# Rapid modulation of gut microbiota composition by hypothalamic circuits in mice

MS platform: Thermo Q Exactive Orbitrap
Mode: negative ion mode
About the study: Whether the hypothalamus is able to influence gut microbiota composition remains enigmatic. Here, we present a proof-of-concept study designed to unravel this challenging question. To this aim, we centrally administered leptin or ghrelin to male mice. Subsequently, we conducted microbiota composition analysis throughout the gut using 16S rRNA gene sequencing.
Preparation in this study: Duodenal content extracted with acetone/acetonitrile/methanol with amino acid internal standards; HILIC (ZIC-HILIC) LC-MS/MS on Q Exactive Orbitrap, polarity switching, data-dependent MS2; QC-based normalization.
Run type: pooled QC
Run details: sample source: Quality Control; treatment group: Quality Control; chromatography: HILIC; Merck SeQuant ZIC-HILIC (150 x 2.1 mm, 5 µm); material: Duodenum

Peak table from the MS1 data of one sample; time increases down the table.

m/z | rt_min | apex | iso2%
343.1990 | 8.75 | 6.6e5 | -
294.6012 | 8.75 | 6.0e5 | -
233.0967 | 8.75 | 4.1e5 | -
354.1614 | 8.75 | 2.3e5 | -
496.2737 | 8.75 | 2.1e5 | -
413.2406 | 8.75 | 2.1e5 | -
91.0100 | 8.75 | 1.8e5 | -
478.2435 | 8.75 | 1.1e5 | -
90.9861 | 8.75 | 4.9e4 | -
136.0527 | 8.75 | 3.2e4 | -
135.0325 | 8.80 | 4.2e5 | -
578.2469 | 8.80 | 3.0e5 | -
124.0165 | 8.80 | 1.8e5 | -
289.6167 | 8.80 | 1.1e5 | -
121.0307 | 8.80 | 6.4e4 | -
471.2017 | 8.80 | 5.2e4 | -
159.0674 | 8.80 | 4.5e4 | -
393.1910 | 8.86 | 7.9e5 | 27
498.2923 | 8.86 | 4.7e5 | -
271.0853 | 8.86 | 4.1e5 | -
425.1632 | 8.86 | 3.8e5 | -
508.2538 | 8.86 | 3.6e5 | -
602.3021 | 8.86 | 3.4e5 | -
429.2355 | 8.86 | 3.2e5 | -
472.2779 | 8.86 | 3.0e5 | -
389.1866 | 8.86 | 2.9e5 | -
304.1337 | 8.86 | 2.3e5 | -
453.2126 | 8.86 | 2.3e5 | -
340.1106 | 8.86 | 2.1e5 | -
212.9992 | 8.86 | 1.4e5 | -
244.1190 | 8.86 | 9.4e4 | -
469.1889 | 8.86 | 9.2e4 | -
204.0307 | 8.86 | 7.4e4 | -
558.2946 | 8.86 | 6.6e4 | -
303.0833 | 8.86 | 5.7e4 | -
516.3029 | 8.86 | 5.7e4 | -
92.0351 | 8.86 | 4.6e4 | -
380.1788 | 8.86 | 4.5e4 | -
578.3020 | 8.91 | 8.2e5 | -
423.2016 | 8.91 | 7.5e5 | -
192.0345 | 8.91 | 4.9e5 | -
211.0021 | 8.91 | 3.4e5 | -
228.0107 | 8.91 | 2.6e5 | -
350.1724 | 8.91 | 2.5e5 | -
245.0071 | 8.91 | 2.2e5 | -
386.1484 | 8.91 | 2.0e5 | -
174.0467 | 8.91 | 1.5e5 | -
445.2309 | 8.91 | 1.0e5 | -
184.9936 | 8.91 | 1.0e5 | -
465.2121 | 8.91 | 9.3e4 | -
176.0437 | 8.91 | 8.7e4 | -
230.0074 | 8.91 | 8.3e4 | -
387.1708 | 8.91 | 5.1e4 | -
272.1613 | 8.96 | 6.0e5 | -
266.0880 | 8.96 | 3.3e5 | -
91.0282 | 8.96 | 2.8e5 | -
633.3266 | 8.96 | 2.2e5 | -
310.1354 | 8.96 | 1.7e5 | -
242.0785 | 8.96 | 1.7e5 | -
473.2614 | 8.96 | 1.6e5 | -
657.3263 | 8.96 | 1.2e5 | -
514.3062 | 8.96 | 1.1e5 | -
461.2068 | 8.96 | 7.0e4 | -
287.6115 | 8.96 | 5.6e4 | -
348.1602 | 9.02 | 8.7e5 | -
384.1368 | 9.02 | 7.4e5 | -
431.2513 | 9.02 | 6.1e5 | -
428.2517 | 9.02 | 5.8e5 | -
467.2275 | 9.02 | 5.1e5 | 22
308.1382 | 9.02 | 5.0e5 | -
464.2280 | 9.02 | 2.9e5 | -
386.1334 | 9.02 | 2.4e5 | -
458.2620 | 9.02 | 1.8e5 | -
80.9724 | 9.02 | 1.7e5 | -
411.1482 | 9.02 | 1.6e5 | -
494.2388 | 9.02 | 1.3e5 | -
375.1711 | 9.02 | 1.2e5 | -
381.2148 | 9.02 | 1.2e5 | -
328.1878 | 9.02 | 1.0e5 | -
284.1615 | 9.02 | 1.0e5 | -
260.0887 | 9.02 | 9.4e4 | -
90.9930 | 9.02 | 7.6e4 | -
301.0961 | 9.07 | 5.2e5 | -
352.1647 | 9.07 | 4.8e5 | -
302.1721 | 9.07 | 3.9e5 | -
338.1488 | 9.07 | 3.9e5 | -
484.2772 | 9.07 | 3.3e5 | -
228.9993 | 9.07 | 1.7e5 | -
194.0136 | 9.07 | 1.7e5 | -
552.2831 | 9.07 | 1.5e5 | -
217.1197 | 9.07 | 1.0e5 | -
455.1735 | 9.07 | 9.5e4 | -
515.2870 | 9.13 | 2.9e5 | -
500.2719 | 9.13 | 2.4e5 | -
91.9908 | 9.13 | 1.3e5 | -
226.0128 | 9.13 | 9.5e4 | -
187.0731 | 9.13 | 5.7e4 | -
225.0077 | 9.13 | 5.7e4 | -
181.0727 | 9.18 | 7.6e5 | -
275.0537 | 9.18 | 4.6e5 | -
154.0587 | 9.18 | 4.3e5 | -
221.9034 | 9.18 | 3.1e5 | -
227.0777 | 9.18 | 2.1e5 | -
277.0507 | 9.18 | 1.4e5 | -
223.9006 | 9.18 | 1.2e5 | -
350.1095 | 9.18 | 1.1e5 | -
320.1382 | 9.18 | 9.3e4 | -
90.9906 | 9.18 | 5.5e4 | -
125.9301 | 9.18 | 5.3e4 | -
125.9476 | 9.24 | 7.7e5 | -
316.1879 | 9.24 | 5.6e5 | -
193.8162 | 9.24 | 4.7e5 | -
207.8372 | 9.24 | 2.2e5 | -
205.8403 | 9.24 | 2.0e5 | -
258.8186 | 9.24 | 1.6e5 | -
94.9259 | 9.24 | 1.2e5 | -
162.8330 | 9.24 | 9.9e4 | -
187.0201 | 9.24 | 7.9e4 | -
74.9404 | 9.29 | 5.7e5 | -
80.9726 | 9.29 | 4.7e5 | -
242.0518 | 9.29 | 3.8e5 | -
217.0194 | 9.29 | 3.2e5 | -
180.0604 | 9.29 | 2.6e5 | -
288.9751 | 9.29 | 2.5e5 | -
419.5136 | 9.29 | 1.6e5 | -
260.1331 | 9.29 | 1.5e5 | -
405.9920 | 9.29 | 7.6e4 | -
391.1752 | 9.29 | 5.5e4 | -
215.0422 | 9.34 | 6.1e5 | -
143.0360 | 9.34 | 3.2e5 | -
101.0254 | 9.34 | 2.8e5 | -
513.9950 | 9.34 | 2.1e5 | -
515.9913 | 9.34 | 2.1e5 | -
517.9892 | 9.34 | 2.0e5 | -
293.0100 | 9.34 | 1.6e5 | -
519.9854 | 9.34 | 1.3e5 | -
215.1184 | 9.34 | 1.2e5 | -
125.0020 | 9.34 | 9.7e4 | -
319.0615 | 9.34 | 9.7e4 | -
301.9825 | 9.39 | 7.9e5 | -
462.9889 | 9.39 | 7.0e5 | 69
250.9764 | 9.39 | 6.8e5 | -
223.0860 | 9.39 | 6.5e5 | -
303.9797 | 9.39 | 6.1e5 | -
246.9823 | 9.39 | 6.1e5 | -
328.4842 | 9.39 | 5.5e5 | -
199.9710 | 9.39 | 5.4e5 | -
91.9673 | 9.39 | 5.2e5 | -
460.9920 | 9.39 | 5.2e5 | -
466.9830 | 9.39 | 2.7e5 | -
317.0647 | 9.39 | 2.5e5 | -
305.9767 | 9.39 | 2.4e5 | -
225.0829 | 9.39 | 2.4e5 | -
252.9737 | 9.39 | 2.3e5 | -
458.9945 | 9.39 | 2.0e5 | -
176.9535 | 9.39 | 2.0e5 | -
407.9889 | 9.39 | 1.9e5 | -
146.9682 | 9.39 | 1.9e5 | -
80.9555 | 9.39 | 1.8e5 | -
357.9817 | 9.39 | 1.8e5 | -
91.0281 | 9.39 | 1.5e5 | -
489.4898 | 9.39 | 1.2e5 | -
180.9477 | 9.39 | 1.2e5 | -
352.9887 | 9.39 | 1.0e5 | -
389.2466 | 9.39 | 8.3e4 | -
435.4891 | 9.39 | 8.3e4 | -
231.9530 | 9.39 | 8.1e4 | -
166.0650 | 9.39 | 7.1e4 | -
82.9521 | 9.39 | 6.2e4 | -
468.9805 | 9.39 | 6.1e4 | -
82.9927 | 9.39 | 5.7e4 | -
108.9211 | 9.45 | 7.2e5 | -
106.9239 | 9.45 | 6.8e5 | -
329.4826 | 9.45 | 6.6e5 | -
330.4812 | 9.45 | 5.1e5 | -
356.9830 | 9.45 | 4.5e5 | -
127.9447 | 9.45 | 4.1e5 | -
354.9858 | 9.45 | 4.0e5 | -
299.9854 | 9.45 | 4.0e5 | -
409.9861 | 9.45 | 3.1e5 | -
327.4856 | 9.45 | 2.8e5 | -
355.9844 | 9.45 | 2.6e5 | -
110.9182 | 9.45 | 2.6e5 | -
165.0349 | 9.45 | 2.5e5 | -
331.4798 | 9.45 | 2.5e5 | -
185.0230 | 9.45 | 2.2e5 | -
178.9504 | 9.45 | 2.1e5 | -
92.9287 | 9.45 | 1.9e5 | -
358.9800 | 9.45 | 1.9e5 | -
411.9836 | 9.45 | 1.7e5 | -
84.9766 | 9.45 | 1.7e5 | -
172.9588 | 9.45 | 1.2e5 | -
432.1922 | 9.45 | 1.1e5 | -
302.9809 | 9.45 | 8.1e4 | -
409.1859 | 9.50 | 8.3e5 | 28
258.1092 | 9.50 | 7.9e5 | -
210.9322 | 9.50 | 7.6e5 | -
373.2092 | 9.50 | 6.9e5 | -
257.0698 | 9.50 | 5.6e5 | -
411.1473 | 9.50 | 5.3e5 | -
